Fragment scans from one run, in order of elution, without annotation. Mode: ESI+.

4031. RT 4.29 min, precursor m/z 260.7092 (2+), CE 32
peak_mz: 80.948 | intensity: 132; peak_mz: 84.081 | intensity: 228; peak_mz: 112.112 | intensity: 316; peak_mz: 183.912 | intensity: 181; peak_mz: 213.921 | intensity: 111; peak_mz: 227.940 | intensity: 117; peak_mz: 251.704 | intensity: 479; peak_mz: 252.207 | intensity: 121; peak_mz: 260.710 | intensity: 999; peak_mz: 409.303 | intensity: 147

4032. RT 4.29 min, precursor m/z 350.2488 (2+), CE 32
peak_mz: 70.065 | intensity: 196; peak_mz: 72.081 | intensity: 995; peak_mz: 84.044 | intensity: 999; peak_mz: 84.080 | intensity: 423; peak_mz: 98.097 | intensity: 182; peak_mz: 129.102 | intensity: 352; peak_mz: 281.223 | intensity: 272; peak_mz: 332.236 | intensity: 188; peak_mz: 336.929 | intensity: 129; peak_mz: 341.240 | intensity: 220

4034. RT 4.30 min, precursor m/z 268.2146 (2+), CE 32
peak_mz: 58.065 | intensity: 291; peak_mz: 84.081 | intensity: 403; peak_mz: 112.112 | intensity: 423; peak_mz: 147.059 | intensity: 368; peak_mz: 222.162 | intensity: 178; peak_mz: 250.696 | intensity: 337; peak_mz: 259.702 | intensity: 999; peak_mz: 260.205 | intensity: 201; peak_mz: 268.215 | intensity: 913; peak_mz: 407.281 | intensity: 226

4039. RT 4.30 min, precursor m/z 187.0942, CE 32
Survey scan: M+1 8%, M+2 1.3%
peak_mz: 80.945 | intensity: 25; peak_mz: 104.016 | intensity: 6; peak_mz: 131.955 | intensity: 6; peak_mz: 144.998 | intensity: 9; peak_mz: 154.982 | intensity: 17; peak_mz: 159.985 | intensity: 9; peak_mz: 172.992 | intensity: 47; peak_mz: 187.094 | intensity: 999

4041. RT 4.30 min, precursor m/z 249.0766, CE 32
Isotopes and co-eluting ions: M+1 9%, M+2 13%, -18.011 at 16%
peak_mz: 84.960 | intensity: 27; peak_mz: 100.991 | intensity: 32; peak_mz: 110.071 | intensity: 24; peak_mz: 145.017 | intensity: 113; peak_mz: 163.027 | intensity: 98; peak_mz: 174.901 | intensity: 29; peak_mz: 203.059 | intensity: 304; peak_mz: 221.069 | intensity: 251; peak_mz: 234.952 | intensity: 69; peak_mz: 249.075 | intensity: 999

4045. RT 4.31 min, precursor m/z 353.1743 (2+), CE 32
peak_mz: 60.045 | intensity: 221; peak_mz: 70.029 | intensity: 286; peak_mz: 84.045 | intensity: 224; peak_mz: 84.081 | intensity: 361; peak_mz: 86.097 | intensity: 999; peak_mz: 105.066 | intensity: 191; peak_mz: 129.102 | intensity: 889; peak_mz: 132.103 | intensity: 350; peak_mz: 353.172 | intensity: 149; peak_mz: 574.242 | intensity: 199

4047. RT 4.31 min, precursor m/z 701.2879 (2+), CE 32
peak_mz: 110.071 | intensity: 884; peak_mz: 129.102 | intensity: 771; peak_mz: 195.077 | intensity: 381; peak_mz: 630.950 | intensity: 458; peak_mz: 631.284 | intensity: 369; peak_mz: 663.307 | intensity: 310; peak_mz: 692.296 | intensity: 285; peak_mz: 695.636 | intensity: 999; peak_mz: 695.968 | intensity: 779; peak_mz: 1085.456 | intensity: 268

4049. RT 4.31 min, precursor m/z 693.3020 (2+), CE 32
peak_mz: 110.071 | intensity: 576; peak_mz: 129.102 | intensity: 548; peak_mz: 195.079 | intensity: 284; peak_mz: 217.082 | intensity: 170; peak_mz: 623.619 | intensity: 339; peak_mz: 653.305 | intensity: 185; peak_mz: 655.973 | intensity: 285; peak_mz: 658.976 | intensity: 233; peak_mz: 687.991 | intensity: 219; peak_mz: 688.314 | intensity: 999

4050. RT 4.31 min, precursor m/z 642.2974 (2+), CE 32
peak_mz: 101.071 | intensity: 109; peak_mz: 110.071 | intensity: 229; peak_mz: 157.097 | intensity: 91; peak_mz: 185.091 | intensity: 72; peak_mz: 187.144 | intensity: 552; peak_mz: 215.138 | intensity: 92; peak_mz: 371.166 | intensity: 68; peak_mz: 535.230 | intensity: 999; peak_mz: 535.731 | intensity: 455; peak_mz: 1069.458 | intensity: 163

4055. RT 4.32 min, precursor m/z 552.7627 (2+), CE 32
peak_mz: 84.045 | intensity: 362; peak_mz: 101.071 | intensity: 183; peak_mz: 129.102 | intensity: 277; peak_mz: 130.050 | intensity: 608; peak_mz: 147.077 | intensity: 999; peak_mz: 217.082 | intensity: 226; peak_mz: 234.109 | intensity: 641; peak_mz: 337.152 | intensity: 194; peak_mz: 355.162 | intensity: 572; peak_mz: 552.763 | intensity: 267

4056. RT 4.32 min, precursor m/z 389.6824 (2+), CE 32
peak_mz: 70.065 | intensity: 623; peak_mz: 84.044 | intensity: 999; peak_mz: 84.081 | intensity: 574; peak_mz: 92.415 | intensity: 413; peak_mz: 129.102 | intensity: 740; peak_mz: 131.506 | intensity: 357; peak_mz: 214.108 | intensity: 348

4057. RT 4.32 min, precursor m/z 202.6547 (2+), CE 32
peak_mz: 58.065 | intensity: 28; peak_mz: 84.081 | intensity: 33; peak_mz: 112.112 | intensity: 589; peak_mz: 129.139 | intensity: 999; peak_mz: 170.991 | intensity: 23; peak_mz: 185.004 | intensity: 23; peak_mz: 189.001 | intensity: 66; peak_mz: 192.103 | intensity: 27

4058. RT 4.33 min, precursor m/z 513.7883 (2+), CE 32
peak_mz: 84.044 | intensity: 91; peak_mz: 84.081 | intensity: 121; peak_mz: 116.071 | intensity: 74; peak_mz: 129.102 | intensity: 192; peak_mz: 130.050 | intensity: 47; peak_mz: 145.098 | intensity: 90; peak_mz: 238.117 | intensity: 75; peak_mz: 386.230 | intensity: 61; peak_mz: 442.272 | intensity: 111; peak_mz: 513.788 | intensity: 999

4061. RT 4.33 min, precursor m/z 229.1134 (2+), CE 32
peak_mz: 70.065 | intensity: 46; peak_mz: 110.071 | intensity: 140; peak_mz: 120.081 | intensity: 999; peak_mz: 121.084 | intensity: 58; peak_mz: 166.061 | intensity: 75; peak_mz: 213.098 | intensity: 205; peak_mz: 223.083 | intensity: 111; peak_mz: 235.119 | intensity: 149; peak_mz: 292.140 | intensity: 93; peak_mz: 310.152 | intensity: 104

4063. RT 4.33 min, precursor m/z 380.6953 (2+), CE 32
peak_mz: 55.055 | intensity: 71; peak_mz: 72.081 | intensity: 999; peak_mz: 84.044 | intensity: 157; peak_mz: 102.055 | intensity: 110; peak_mz: 183.114 | intensity: 70; peak_mz: 201.123 | intensity: 340; peak_mz: 229.118 | intensity: 161; peak_mz: 380.693 | intensity: 70; peak_mz: 532.274 | intensity: 298; peak_mz: 661.311 | intensity: 108

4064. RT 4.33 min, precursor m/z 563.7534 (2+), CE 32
peak_mz: 84.045 | intensity: 125; peak_mz: 129.102 | intensity: 75; peak_mz: 130.050 | intensity: 141; peak_mz: 147.077 | intensity: 142; peak_mz: 355.159 | intensity: 166; peak_mz: 441.718 | intensity: 129; peak_mz: 499.234 | intensity: 95; peak_mz: 554.747 | intensity: 393; peak_mz: 555.248 | intensity: 177; peak_mz: 563.754 | intensity: 999

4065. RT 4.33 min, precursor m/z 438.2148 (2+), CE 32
peak_mz: 74.060 | intensity: 569; peak_mz: 84.044 | intensity: 421; peak_mz: 84.081 | intensity: 231; peak_mz: 86.097 | intensity: 999; peak_mz: 110.072 | intensity: 253; peak_mz: 129.103 | intensity: 337; peak_mz: 132.102 | intensity: 530; peak_mz: 247.130 | intensity: 302; peak_mz: 372.666 | intensity: 367; peak_mz: 438.215 | intensity: 301

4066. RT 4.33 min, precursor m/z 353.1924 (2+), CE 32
peak_mz: 60.045 | intensity: 701; peak_mz: 84.081 | intensity: 325; peak_mz: 86.097 | intensity: 294; peak_mz: 105.066 | intensity: 667; peak_mz: 129.102 | intensity: 999; peak_mz: 181.061 | intensity: 189; peak_mz: 216.098 | intensity: 341; peak_mz: 260.197 | intensity: 290; peak_mz: 344.682 | intensity: 217; peak_mz: 490.288 | intensity: 285

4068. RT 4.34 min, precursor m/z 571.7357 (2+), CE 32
peak_mz: 84.045 | intensity: 368; peak_mz: 84.081 | intensity: 292; peak_mz: 101.071 | intensity: 206; peak_mz: 110.071 | intensity: 327; peak_mz: 129.102 | intensity: 340; peak_mz: 449.702 | intensity: 483; peak_mz: 498.703 | intensity: 251; peak_mz: 507.214 | intensity: 256; peak_mz: 562.730 | intensity: 999; peak_mz: 563.230 | intensity: 787

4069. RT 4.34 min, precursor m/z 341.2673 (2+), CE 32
peak_mz: 58.065 | intensity: 106; peak_mz: 84.081 | intensity: 111; peak_mz: 112.112 | intensity: 245; peak_mz: 263.703 | intensity: 80; peak_mz: 272.708 | intensity: 109; peak_mz: 304.226 | intensity: 71; peak_mz: 332.755 | intensity: 196; peak_mz: 341.267 | intensity: 999; peak_mz: 508.370 | intensity: 62; peak_mz: 553.396 | intensity: 121

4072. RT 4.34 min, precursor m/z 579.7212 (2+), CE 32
peak_mz: 84.045 | intensity: 449; peak_mz: 84.081 | intensity: 396; peak_mz: 110.072 | intensity: 999; peak_mz: 129.103 | intensity: 441; peak_mz: 130.051 | intensity: 350; peak_mz: 187.144 | intensity: 644; peak_mz: 471.700 | intensity: 401; peak_mz: 472.204 | intensity: 550; peak_mz: 570.719 | intensity: 578; peak_mz: 579.723 | intensity: 389

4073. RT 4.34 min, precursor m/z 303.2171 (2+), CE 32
peak_mz: 84.080 | intensity: 364; peak_mz: 112.112 | intensity: 541; peak_mz: 137.096 | intensity: 360; peak_mz: 260.217 | intensity: 395; peak_mz: 272.215 | intensity: 242; peak_mz: 272.711 | intensity: 463; peak_mz: 281.222 | intensity: 999; peak_mz: 281.725 | intensity: 286; peak_mz: 303.215 | intensity: 288; peak_mz: 407.333 | intensity: 327

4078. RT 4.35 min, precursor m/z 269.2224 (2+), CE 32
peak_mz: 58.065 | intensity: 235; peak_mz: 84.081 | intensity: 277; peak_mz: 112.112 | intensity: 356; peak_mz: 251.704 | intensity: 387; peak_mz: 252.204 | intensity: 97; peak_mz: 260.215 | intensity: 194; peak_mz: 260.709 | intensity: 870; peak_mz: 261.212 | intensity: 223; peak_mz: 269.222 | intensity: 999; peak_mz: 409.307 | intensity: 215

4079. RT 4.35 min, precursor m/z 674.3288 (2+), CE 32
peak_mz: 110.071 | intensity: 73; peak_mz: 129.102 | intensity: 154; peak_mz: 355.168 | intensity: 135; peak_mz: 519.427 | intensity: 85; peak_mz: 552.287 | intensity: 113; peak_mz: 665.319 | intensity: 264; peak_mz: 665.826 | intensity: 129; peak_mz: 674.329 | intensity: 999; peak_mz: 691.315 | intensity: 88; peak_mz: 1089.447 | intensity: 72

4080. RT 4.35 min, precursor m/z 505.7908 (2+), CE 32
peak_mz: 70.065 | intensity: 40; peak_mz: 84.081 | intensity: 149; peak_mz: 116.071 | intensity: 84; peak_mz: 129.102 | intensity: 353; peak_mz: 240.135 | intensity: 41; peak_mz: 386.227 | intensity: 41; peak_mz: 434.261 | intensity: 43; peak_mz: 442.278 | intensity: 83; peak_mz: 505.792 | intensity: 999; peak_mz: 771.450 | intensity: 46

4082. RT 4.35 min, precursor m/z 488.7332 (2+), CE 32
peak_mz: 72.081 | intensity: 999; peak_mz: 84.045 | intensity: 309; peak_mz: 84.081 | intensity: 155; peak_mz: 102.055 | intensity: 163; peak_mz: 106.050 | intensity: 616; peak_mz: 129.102 | intensity: 392; peak_mz: 337.150 | intensity: 190; peak_mz: 355.162 | intensity: 513; peak_mz: 383.159 | intensity: 171; peak_mz: 754.340 | intensity: 285

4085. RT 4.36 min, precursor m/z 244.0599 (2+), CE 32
peak_mz: 70.029 | intensity: 246; peak_mz: 85.028 | intensity: 656; peak_mz: 88.040 | intensity: 999; peak_mz: 90.055 | intensity: 212; peak_mz: 163.543 | intensity: 214; peak_mz: 185.082 | intensity: 326; peak_mz: 185.539 | intensity: 242; peak_mz: 229.931 | intensity: 348; peak_mz: 284.067 | intensity: 224; peak_mz: 326.080 | intensity: 256

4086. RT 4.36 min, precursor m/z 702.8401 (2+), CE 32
peak_mz: 129.102 | intensity: 73; peak_mz: 477.243 | intensity: 46; peak_mz: 552.293 | intensity: 85; peak_mz: 576.307 | intensity: 66; peak_mz: 609.812 | intensity: 73; peak_mz: 610.313 | intensity: 41; peak_mz: 691.337 | intensity: 74; peak_mz: 702.842 | intensity: 999; peak_mz: 819.437 | intensity: 66; peak_mz: 947.504 | intensity: 40

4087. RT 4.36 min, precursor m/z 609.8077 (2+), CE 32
peak_mz: 101.071 | intensity: 62; peak_mz: 129.102 | intensity: 122; peak_mz: 477.240 | intensity: 60; peak_mz: 549.281 | intensity: 99; peak_mz: 576.309 | intensity: 69; peak_mz: 600.809 | intensity: 37; peak_mz: 601.296 | intensity: 66; peak_mz: 609.808 | intensity: 999; peak_mz: 691.341 | intensity: 95; peak_mz: 819.432 | intensity: 64

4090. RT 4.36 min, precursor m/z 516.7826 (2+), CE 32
peak_mz: 84.081 | intensity: 28; peak_mz: 116.071 | intensity: 43; peak_mz: 129.102 | intensity: 61; peak_mz: 402.707 | intensity: 22; peak_mz: 468.256 | intensity: 47; peak_mz: 468.755 | intensity: 19; peak_mz: 507.780 | intensity: 17; peak_mz: 508.272 | intensity: 34; peak_mz: 516.782 | intensity: 999; peak_mz: 1010.579 | intensity: 21

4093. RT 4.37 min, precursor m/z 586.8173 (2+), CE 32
peak_mz: 129.102 | intensity: 396; peak_mz: 517.791 | intensity: 999; peak_mz: 518.291 | intensity: 516; peak_mz: 538.798 | intensity: 285; peak_mz: 544.796 | intensity: 383; peak_mz: 550.798 | intensity: 422; peak_mz: 559.801 | intensity: 633; peak_mz: 560.303 | intensity: 354; peak_mz: 577.813 | intensity: 925; peak_mz: 578.313 | intensity: 518

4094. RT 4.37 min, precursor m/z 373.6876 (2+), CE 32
peak_mz: 70.066 | intensity: 553; peak_mz: 72.081 | intensity: 492; peak_mz: 84.045 | intensity: 218; peak_mz: 84.081 | intensity: 999; peak_mz: 86.096 | intensity: 316; peak_mz: 116.070 | intensity: 270; peak_mz: 129.103 | intensity: 804; peak_mz: 363.137 | intensity: 253; peak_mz: 367.534 | intensity: 380; peak_mz: 442.278 | intensity: 262

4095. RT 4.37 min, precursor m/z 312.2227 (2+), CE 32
peak_mz: 58.066 | intensity: 225; peak_mz: 84.081 | intensity: 365; peak_mz: 112.112 | intensity: 325; peak_mz: 260.218 | intensity: 229; peak_mz: 272.714 | intensity: 248; peak_mz: 281.049 | intensity: 302; peak_mz: 281.223 | intensity: 511; peak_mz: 281.726 | intensity: 222; peak_mz: 299.062 | intensity: 999; peak_mz: 303.219 | intensity: 245

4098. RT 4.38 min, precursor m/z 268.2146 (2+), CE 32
peak_mz: 58.065 | intensity: 269; peak_mz: 84.081 | intensity: 314; peak_mz: 112.112 | intensity: 414; peak_mz: 213.162 | intensity: 92; peak_mz: 250.696 | intensity: 238; peak_mz: 259.702 | intensity: 991; peak_mz: 260.203 | intensity: 312; peak_mz: 268.215 | intensity: 999; peak_mz: 407.287 | intensity: 211; peak_mz: 478.365 | intensity: 93

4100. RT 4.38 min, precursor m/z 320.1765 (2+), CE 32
peak_mz: 70.065 | intensity: 609; peak_mz: 74.060 | intensity: 277; peak_mz: 84.081 | intensity: 721; peak_mz: 85.028 | intensity: 233; peak_mz: 86.097 | intensity: 284; peak_mz: 110.071 | intensity: 999; peak_mz: 112.112 | intensity: 492; peak_mz: 129.102 | intensity: 411; peak_mz: 183.150 | intensity: 528; peak_mz: 298.181 | intensity: 457

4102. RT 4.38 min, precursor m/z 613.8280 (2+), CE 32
peak_mz: 129.102 | intensity: 227; peak_mz: 185.093 | intensity: 25; peak_mz: 222.124 | intensity: 28; peak_mz: 235.093 | intensity: 23; peak_mz: 240.134 | intensity: 32; peak_mz: 332.146 | intensity: 58; peak_mz: 494.266 | intensity: 26; peak_mz: 604.824 | intensity: 29; peak_mz: 613.829 | intensity: 999; peak_mz: 658.353 | intensity: 71

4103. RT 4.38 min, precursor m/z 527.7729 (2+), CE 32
peak_mz: 138.053 | intensity: 46; peak_mz: 470.239 | intensity: 30; peak_mz: 479.247 | intensity: 19; peak_mz: 512.767 | intensity: 69; peak_mz: 513.267 | intensity: 33; peak_mz: 518.768 | intensity: 53; peak_mz: 519.263 | intensity: 56; peak_mz: 527.773 | intensity: 999; peak_mz: 762.391 | intensity: 25; peak_mz: 1032.576 | intensity: 32

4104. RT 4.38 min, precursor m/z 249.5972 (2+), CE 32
peak_mz: 84.045 | intensity: 125; peak_mz: 154.058 | intensity: 151; peak_mz: 163.063 | intensity: 104; peak_mz: 167.563 | intensity: 84; peak_mz: 171.078 | intensity: 102; peak_mz: 176.568 | intensity: 179; peak_mz: 212.597 | intensity: 100; peak_mz: 226.595 | intensity: 999; peak_mz: 227.096 | intensity: 205; peak_mz: 249.597 | intensity: 393

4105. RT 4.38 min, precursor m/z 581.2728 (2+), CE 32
peak_mz: 84.044 | intensity: 392; peak_mz: 102.055 | intensity: 267; peak_mz: 129.102 | intensity: 322; peak_mz: 130.050 | intensity: 602; peak_mz: 141.066 | intensity: 445; peak_mz: 147.077 | intensity: 999; peak_mz: 159.077 | intensity: 519; peak_mz: 187.072 | intensity: 362; peak_mz: 234.108 | intensity: 774; peak_mz: 928.437 | intensity: 232

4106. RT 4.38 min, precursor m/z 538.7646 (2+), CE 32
peak_mz: 84.081 | intensity: 55; peak_mz: 160.035 | intensity: 92; peak_mz: 429.218 | intensity: 69; peak_mz: 523.759 | intensity: 666; peak_mz: 524.259 | intensity: 312; peak_mz: 529.758 | intensity: 140; peak_mz: 530.257 | intensity: 75; peak_mz: 538.764 | intensity: 999; peak_mz: 1024.524 | intensity: 105; peak_mz: 1025.531 | intensity: 47

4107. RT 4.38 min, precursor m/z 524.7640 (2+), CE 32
peak_mz: 129.102 | intensity: 40; peak_mz: 326.150 | intensity: 36; peak_mz: 374.675 | intensity: 46; peak_mz: 412.160 | intensity: 35; peak_mz: 467.237 | intensity: 38; peak_mz: 509.760 | intensity: 100; peak_mz: 510.263 | intensity: 49; peak_mz: 515.760 | intensity: 93; peak_mz: 516.257 | intensity: 79; peak_mz: 524.765 | intensity: 999

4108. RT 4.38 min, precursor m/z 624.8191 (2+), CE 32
peak_mz: 129.102 | intensity: 47; peak_mz: 354.123 | intensity: 17; peak_mz: 551.792 | intensity: 10; peak_mz: 560.298 | intensity: 85; peak_mz: 560.800 | intensity: 41; peak_mz: 615.816 | intensity: 26; peak_mz: 616.308 | intensity: 50; peak_mz: 616.806 | intensity: 18; peak_mz: 624.820 | intensity: 999; peak_mz: 872.479 | intensity: 9

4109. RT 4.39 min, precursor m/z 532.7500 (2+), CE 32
peak_mz: 84.081 | intensity: 206; peak_mz: 129.102 | intensity: 302; peak_mz: 442.276 | intensity: 196; peak_mz: 475.217 | intensity: 162; peak_mz: 508.740 | intensity: 162; peak_mz: 514.739 | intensity: 238; peak_mz: 517.747 | intensity: 225; peak_mz: 523.746 | intensity: 794; peak_mz: 524.245 | intensity: 377; peak_mz: 532.751 | intensity: 999

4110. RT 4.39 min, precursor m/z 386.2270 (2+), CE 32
peak_mz: 70.065 | intensity: 185; peak_mz: 84.081 | intensity: 459; peak_mz: 116.071 | intensity: 329; peak_mz: 129.102 | intensity: 765; peak_mz: 197.103 | intensity: 178; peak_mz: 363.533 | intensity: 245; peak_mz: 373.537 | intensity: 165; peak_mz: 379.540 | intensity: 168; peak_mz: 386.227 | intensity: 999; peak_mz: 442.277 | intensity: 428

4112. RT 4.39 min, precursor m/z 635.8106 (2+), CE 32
peak_mz: 556.286 | intensity: 45; peak_mz: 562.281 | intensity: 36; peak_mz: 562.777 | intensity: 38; peak_mz: 571.290 | intensity: 131; peak_mz: 571.789 | intensity: 61; peak_mz: 620.807 | intensity: 47; peak_mz: 626.802 | intensity: 90; peak_mz: 627.297 | intensity: 108; peak_mz: 627.795 | intensity: 37; peak_mz: 635.810 | intensity: 999

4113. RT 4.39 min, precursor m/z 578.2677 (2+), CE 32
peak_mz: 86.097 | intensity: 165; peak_mz: 110.072 | intensity: 446; peak_mz: 126.055 | intensity: 153; peak_mz: 187.144 | intensity: 681; peak_mz: 201.123 | intensity: 188; peak_mz: 471.203 | intensity: 999; peak_mz: 471.702 | intensity: 369; peak_mz: 517.788 | intensity: 155; peak_mz: 825.934 | intensity: 201; peak_mz: 941.392 | intensity: 232

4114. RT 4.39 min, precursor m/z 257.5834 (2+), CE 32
peak_mz: 72.081 | intensity: 702; peak_mz: 84.045 | intensity: 987; peak_mz: 84.081 | intensity: 309; peak_mz: 102.055 | intensity: 938; peak_mz: 171.049 | intensity: 999; peak_mz: 185.046 | intensity: 268; peak_mz: 205.578 | intensity: 772; peak_mz: 234.582 | intensity: 489; peak_mz: 242.928 | intensity: 662; peak_mz: 339.108 | intensity: 378

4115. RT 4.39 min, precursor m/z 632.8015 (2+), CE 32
peak_mz: 129.102 | intensity: 44; peak_mz: 544.270 | intensity: 45; peak_mz: 568.278 | intensity: 49; peak_mz: 608.791 | intensity: 66; peak_mz: 609.287 | intensity: 38; peak_mz: 617.796 | intensity: 96; peak_mz: 618.297 | intensity: 45; peak_mz: 623.796 | intensity: 133; peak_mz: 624.296 | intensity: 87; peak_mz: 632.803 | intensity: 999

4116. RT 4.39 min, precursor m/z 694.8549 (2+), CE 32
peak_mz: 625.827 | intensity: 822; peak_mz: 626.327 | intensity: 403; peak_mz: 652.834 | intensity: 583; peak_mz: 653.337 | intensity: 362; peak_mz: 658.832 | intensity: 458; peak_mz: 667.840 | intensity: 872; peak_mz: 668.342 | intensity: 473; peak_mz: 676.845 | intensity: 341; peak_mz: 685.850 | intensity: 999; peak_mz: 686.348 | intensity: 611

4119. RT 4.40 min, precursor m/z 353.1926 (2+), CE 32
peak_mz: 70.065 | intensity: 539; peak_mz: 84.044 | intensity: 308; peak_mz: 84.081 | intensity: 633; peak_mz: 116.071 | intensity: 318; peak_mz: 129.102 | intensity: 999; peak_mz: 339.846 | intensity: 231; peak_mz: 340.496 | intensity: 331; peak_mz: 340.827 | intensity: 224; peak_mz: 345.851 | intensity: 336; peak_mz: 346.500 | intensity: 301

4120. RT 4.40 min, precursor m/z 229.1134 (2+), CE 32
peak_mz: 70.066 | intensity: 88; peak_mz: 84.081 | intensity: 87; peak_mz: 86.097 | intensity: 469; peak_mz: 111.044 | intensity: 157; peak_mz: 116.071 | intensity: 999; peak_mz: 120.081 | intensity: 399; peak_mz: 156.081 | intensity: 215; peak_mz: 183.092 | intensity: 118; peak_mz: 213.099 | intensity: 105; peak_mz: 230.998 | intensity: 100

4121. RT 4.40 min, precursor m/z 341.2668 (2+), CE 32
peak_mz: 58.065 | intensity: 97; peak_mz: 84.044 | intensity: 213; peak_mz: 84.081 | intensity: 227; peak_mz: 86.096 | intensity: 334; peak_mz: 110.071 | intensity: 251; peak_mz: 112.112 | intensity: 250; peak_mz: 263.703 | intensity: 99; peak_mz: 272.709 | intensity: 106; peak_mz: 332.753 | intensity: 152; peak_mz: 341.266 | intensity: 999

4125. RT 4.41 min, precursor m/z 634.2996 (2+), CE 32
peak_mz: 102.055 | intensity: 136; peak_mz: 110.071 | intensity: 180; peak_mz: 129.102 | intensity: 95; peak_mz: 130.050 | intensity: 85; peak_mz: 147.077 | intensity: 92; peak_mz: 234.108 | intensity: 113; peak_mz: 419.227 | intensity: 101; peak_mz: 556.288 | intensity: 109; peak_mz: 625.805 | intensity: 102; peak_mz: 634.301 | intensity: 999

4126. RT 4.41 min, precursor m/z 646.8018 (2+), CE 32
peak_mz: 192.024 | intensity: 39; peak_mz: 393.185 | intensity: 51; peak_mz: 567.277 | intensity: 60; peak_mz: 616.794 | intensity: 50; peak_mz: 622.784 | intensity: 55; peak_mz: 631.797 | intensity: 223; peak_mz: 632.299 | intensity: 111; peak_mz: 637.797 | intensity: 167; peak_mz: 638.292 | intensity: 88; peak_mz: 646.802 | intensity: 999

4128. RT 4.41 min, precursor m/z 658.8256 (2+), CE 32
peak_mz: 129.102 | intensity: 171; peak_mz: 185.092 | intensity: 179; peak_mz: 197.103 | intensity: 221; peak_mz: 214.126 | intensity: 161; peak_mz: 332.145 | intensity: 133; peak_mz: 434.188 | intensity: 422; peak_mz: 585.299 | intensity: 123; peak_mz: 643.286 | intensity: 130; peak_mz: 658.822 | intensity: 999; peak_mz: 883.465 | intensity: 216

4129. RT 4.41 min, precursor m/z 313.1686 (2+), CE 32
peak_mz: 74.060 | intensity: 61; peak_mz: 84.081 | intensity: 63; peak_mz: 91.054 | intensity: 123; peak_mz: 110.072 | intensity: 70; peak_mz: 149.025 | intensity: 66; peak_mz: 180.088 | intensity: 642; peak_mz: 181.091 | intensity: 999; peak_mz: 186.125 | intensity: 72; peak_mz: 281.051 | intensity: 179; peak_mz: 299.062 | intensity: 695

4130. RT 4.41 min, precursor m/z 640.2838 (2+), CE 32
peak_mz: 101.070 | intensity: 323; peak_mz: 129.102 | intensity: 999; peak_mz: 193.081 | intensity: 422; peak_mz: 216.097 | intensity: 285; peak_mz: 355.161 | intensity: 455; peak_mz: 573.770 | intensity: 258; peak_mz: 616.767 | intensity: 303; peak_mz: 625.276 | intensity: 304; peak_mz: 625.773 | intensity: 290; peak_mz: 631.785 | intensity: 733

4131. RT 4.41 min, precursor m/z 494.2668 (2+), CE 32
peak_mz: 70.065 | intensity: 189; peak_mz: 84.081 | intensity: 141; peak_mz: 86.096 | intensity: 63; peak_mz: 110.071 | intensity: 60; peak_mz: 129.102 | intensity: 310; peak_mz: 197.103 | intensity: 48; peak_mz: 332.144 | intensity: 51; peak_mz: 485.262 | intensity: 48; peak_mz: 494.264 | intensity: 999; peak_mz: 658.351 | intensity: 141

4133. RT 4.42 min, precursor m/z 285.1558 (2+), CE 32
peak_mz: 84.081 | intensity: 997; peak_mz: 112.112 | intensity: 161; peak_mz: 129.102 | intensity: 999; peak_mz: 129.139 | intensity: 115; peak_mz: 268.978 | intensity: 84; peak_mz: 276.212 | intensity: 87; peak_mz: 277.175 | intensity: 281; peak_mz: 285.152 | intensity: 93; peak_mz: 287.008 | intensity: 124; peak_mz: 442.276 | intensity: 177

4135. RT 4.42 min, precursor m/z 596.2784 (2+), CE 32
peak_mz: 84.045 | intensity: 109; peak_mz: 84.081 | intensity: 122; peak_mz: 110.072 | intensity: 135; peak_mz: 129.102 | intensity: 208; peak_mz: 523.757 | intensity: 420; peak_mz: 524.256 | intensity: 148; peak_mz: 529.756 | intensity: 127; peak_mz: 538.763 | intensity: 999; peak_mz: 539.265 | intensity: 402; peak_mz: 539.756 | intensity: 104

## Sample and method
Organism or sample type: Homo sapiens
Instrument: Thermo Q Exactive HF-X Orbitrap
Clinical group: low semen quality
Birth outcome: Not-live birth
Material: seminal plasma
This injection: seminal quality: LSQ
Data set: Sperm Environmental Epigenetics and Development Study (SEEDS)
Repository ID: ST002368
